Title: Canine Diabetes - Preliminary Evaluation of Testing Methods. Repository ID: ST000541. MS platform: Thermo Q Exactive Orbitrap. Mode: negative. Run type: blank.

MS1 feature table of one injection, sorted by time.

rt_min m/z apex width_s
6.82 170.8333 3.1e4 42
6.84 128.0354 5.5e4 116
6.85 105.0191 3.2e4 61
6.85 214.0470 2.8e4 26
6.85 90.9802 3.2e4 17
6.86 84.0280 4.1e4 92
6.86 212.0676 2.6e4 25
6.88 156.0415 4.9e4 70
6.89 155.0462 8.5e4 81
6.89 88.8990 3.9e4 2
6.89 90.9814 2.7e4 1
6.89 137.0357 1.4e5 90
6.89 89.0751 4.3e4 4
6.90 217.9617 3.6e4 60
6.91 127.0513 9.7e4 90
6.91 91.0296 3.6e4 42
6.91 146.0459 3.5e4 58
6.92 123.0201 1.3e5 78
6.92 112.0404 3.5e4 97
6.93 110.0359 7.5e4 105
6.93 131.0463 3.1e4 66
6.96 135.0201 4.9e4 91
6.96 166.0621 5.4e4 65
6.97 150.0309 5.2e4 83
6.97 170.0571 4.1e4 63
6.97 221.0679 2.5e4 50
6.98 225.0628 2.7e4 14
6.99 88.9664 5.8e4 4
6.99 112.0151 3.9e4 93
7.01 87.0196 2.6e4 108
7.03 155.9915 7.2e4 109
7.04 97.0404 9.0e4 94
7.05 117.0557 2.5e4 63
7.05 88.9661 5.1e4 3
7.06 253.0577 2.8e4 52
7.06 136.0152 2.6e4 48
7.08 129.0557 2.8e4 51
7.08 82.0294 3.9e4 83
7.09 164.8361 9.4e4 220
7.09 139.0513 4.5e4 76
